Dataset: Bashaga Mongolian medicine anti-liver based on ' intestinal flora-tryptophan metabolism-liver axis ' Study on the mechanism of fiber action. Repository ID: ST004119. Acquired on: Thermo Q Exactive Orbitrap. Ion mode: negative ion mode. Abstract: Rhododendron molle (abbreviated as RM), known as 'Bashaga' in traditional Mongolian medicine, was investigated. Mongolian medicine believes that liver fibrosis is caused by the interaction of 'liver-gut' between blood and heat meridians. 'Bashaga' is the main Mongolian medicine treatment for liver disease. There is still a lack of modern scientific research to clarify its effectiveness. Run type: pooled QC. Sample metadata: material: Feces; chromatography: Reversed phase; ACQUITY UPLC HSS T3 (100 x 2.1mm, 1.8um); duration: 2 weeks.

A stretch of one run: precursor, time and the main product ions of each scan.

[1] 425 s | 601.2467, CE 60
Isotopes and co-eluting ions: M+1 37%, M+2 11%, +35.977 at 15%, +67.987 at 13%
peakList <- data.frame(x = c(62.026, 260.783, 384.275, 398.369, 440.279, 517.286),
  h = c(77, 84, 80, 91, 88, 100))

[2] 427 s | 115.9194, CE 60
peakList <- data.frame(x = c(99.924, 115.919),
  h = c(100, 8))

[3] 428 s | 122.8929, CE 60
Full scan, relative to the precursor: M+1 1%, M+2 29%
peakList <- data.frame(x = c(56.498, 59.704, 59.767),
  h = c(87, 95, 100))

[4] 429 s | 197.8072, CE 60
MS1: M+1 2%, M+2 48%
peakList <- data.frame(x = c(61.987, 103.919, 160.841, 162.838),
  h = c(20, 5, 35, 100))

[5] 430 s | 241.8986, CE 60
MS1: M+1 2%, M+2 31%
peakList <- data.frame(x = c(61.987, 103.919),
  h = c(21, 100))

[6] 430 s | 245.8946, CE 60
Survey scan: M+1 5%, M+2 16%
peakList <- data.frame(x = c(61.987, 92.339, 92.345),
  h = c(100, 4, 7))

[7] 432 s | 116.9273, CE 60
peakList <- data.frame(x = c(99.924, 100.925, 116.927),
  h = c(100, 12, 15))

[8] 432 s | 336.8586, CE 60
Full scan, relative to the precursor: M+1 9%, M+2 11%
peakList <- data.frame(x = c(58.086, 84.870, 86.059, 87.924, 150.133, 169.895),
  h = c(82, 82, 83, 91, 100, 82))

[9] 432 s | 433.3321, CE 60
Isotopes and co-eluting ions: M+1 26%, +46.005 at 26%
peakList <- data.frame(x = c(51.898, 53.912, 97.066, 270.227, 275.271, 401.315, 431.306),
  h = c(71, 74, 88, 86, 93, 100, 91))

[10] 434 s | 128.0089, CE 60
peakList <- data.frame(x = c(56.131, 60.474, 76.807, 78.690, 92.343, 121.907),
  h = c(77, 78, 76, 71, 100, 82))

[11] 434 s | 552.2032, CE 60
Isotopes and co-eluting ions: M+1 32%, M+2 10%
peakList <- data.frame(x = c(78.958),
  h = c(100))

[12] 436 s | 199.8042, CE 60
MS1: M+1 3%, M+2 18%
peakList <- data.frame(x = c(59.571, 67.260, 76.372, 92.345, 105.730, 139.680, 162.838, 164.835, 191.651),
  h = c(8, 7, 8, 63, 9, 9, 92, 100, 10))

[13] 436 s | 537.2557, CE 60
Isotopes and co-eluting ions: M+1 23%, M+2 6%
peakList <- data.frame(x = c(61.987, 78.958, 96.959, 150.066, 172.187, 174.198, 201.048, 296.182, 301.007, 387.871, 461.757),
  h = c(100, 81, 8, 6, 5, 5, 6, 5, 6, 6, 7))

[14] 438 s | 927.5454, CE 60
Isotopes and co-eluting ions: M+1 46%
peakList <- data.frame(x = c(78.958, 126.064, 250.312, 293.222, 332.120, 476.374, 895.627),
  h = c(100, 5, 5, 6, 5, 6, 6))

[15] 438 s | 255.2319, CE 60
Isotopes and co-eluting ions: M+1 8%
peakList <- data.frame(x = c(53.146, 65.285, 77.162, 84.720, 88.034, 88.585, 92.343, 92.672, 109.471, 143.251, 150.716, 210.015, 236.180),
  h = c(65, 60, 60, 71, 71, 75, 100, 66, 77, 70, 71, 74, 72))

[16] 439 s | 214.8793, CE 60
peakList <- data.frame(x = c(61.987, 122.893, 144.008),
  h = c(66, 100, 35))

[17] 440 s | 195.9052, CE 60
peakList <- data.frame(x = c(61.987, 103.919, 160.841),
  h = c(23, 100, 67))

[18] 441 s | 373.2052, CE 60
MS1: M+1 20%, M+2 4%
peakList <- data.frame(x = c(79.956),
  h = c(100))

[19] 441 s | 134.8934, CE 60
peakList <- data.frame(x = c(99.924, 100.924, 134.893),
  h = c(100, 9, 41))

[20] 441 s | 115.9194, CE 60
peakList <- data.frame(x = c(99.924, 115.919),
  h = c(100, 10))

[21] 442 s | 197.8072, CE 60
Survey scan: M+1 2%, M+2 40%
peakList <- data.frame(x = c(61.987, 160.841, 162.838),
  h = c(7, 35, 100))

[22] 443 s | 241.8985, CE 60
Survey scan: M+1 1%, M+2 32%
peakList <- data.frame(x = c(61.987, 103.919),
  h = c(20, 100))

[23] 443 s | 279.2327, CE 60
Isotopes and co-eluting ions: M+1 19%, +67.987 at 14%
peakList <- data.frame(x = c(57.033, 57.511, 82.683, 92.344, 92.462, 98.582, 153.643, 171.442),
  h = c(13, 14, 13, 100, 13, 15, 13, 14))

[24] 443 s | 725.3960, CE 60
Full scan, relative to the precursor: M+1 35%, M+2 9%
peakList <- data.frame(x = c(65.046, 70.089, 71.012, 189.053, 319.686),
  h = c(77, 74, 86, 100, 87))

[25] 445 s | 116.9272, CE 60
peakList <- data.frame(x = c(99.924, 100.924, 116.927),
  h = c(100, 12, 13))

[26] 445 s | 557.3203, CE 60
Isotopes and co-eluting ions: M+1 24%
peakList <- data.frame(x = c(61.987),
  h = c(100))

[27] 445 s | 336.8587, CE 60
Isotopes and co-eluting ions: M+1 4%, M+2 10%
peakList <- data.frame(x = c(69.428, 73.260, 88.289, 92.343, 170.063, 214.380),
  h = c(38, 40, 43, 100, 49, 44))

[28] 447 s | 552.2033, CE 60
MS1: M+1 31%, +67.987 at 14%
peakList <- data.frame(x = c(78.958, 105.103, 244.165, 250.754, 380.932, 488.167),
  h = c(100, 7, 7, 8, 7, 8))

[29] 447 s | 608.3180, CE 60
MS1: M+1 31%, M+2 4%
peakList <- data.frame(x = c(318.218, 334.881),
  h = c(96, 100))

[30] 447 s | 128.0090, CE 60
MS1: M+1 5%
peakList <- data.frame(x = c(63.375, 63.868, 76.792, 78.316),
  h = c(78, 75, 85, 100))

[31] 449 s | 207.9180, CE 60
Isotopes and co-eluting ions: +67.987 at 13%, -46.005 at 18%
peakList <- data.frame(x = c(61.987, 67.893, 84.051, 121.145),
  h = c(100, 8, 8, 8))

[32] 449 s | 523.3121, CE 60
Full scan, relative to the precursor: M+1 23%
peakList <- data.frame(x = c(78.957, 90.067, 96.959, 248.092, 366.885, 520.805),
  h = c(93, 60, 100, 68, 69, 67))

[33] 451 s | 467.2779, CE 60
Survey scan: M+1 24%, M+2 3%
peakList <- data.frame(x = c(78.958),
  h = c(100))

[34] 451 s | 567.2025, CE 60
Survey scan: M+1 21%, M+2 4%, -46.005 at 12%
peakList <- data.frame(x = c(53.058, 54.039, 78.958, 80.908, 444.890, 520.902),
  h = c(8, 10, 100, 9, 11, 12))

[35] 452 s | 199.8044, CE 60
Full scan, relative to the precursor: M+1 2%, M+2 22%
peakList <- data.frame(x = c(99.924, 127.945, 162.838, 164.835, 165.835),
  h = c(34, 6, 87, 100, 7))

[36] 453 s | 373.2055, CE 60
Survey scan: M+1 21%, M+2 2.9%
peakList <- data.frame(x = c(79.956),
  h = c(100))

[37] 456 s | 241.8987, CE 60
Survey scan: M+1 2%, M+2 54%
peakList <- data.frame(x = c(61.987, 103.919),
  h = c(23, 100))

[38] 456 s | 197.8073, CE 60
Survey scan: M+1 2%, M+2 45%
peakList <- data.frame(x = c(61.987, 160.841, 162.838),
  h = c(14, 51, 100))

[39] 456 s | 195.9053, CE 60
peakList <- data.frame(x = c(61.987, 103.919, 160.841),
  h = c(14, 54, 100))

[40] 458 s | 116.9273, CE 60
peakList <- data.frame(x = c(99.924, 100.925, 116.927),
  h = c(100, 12, 15))
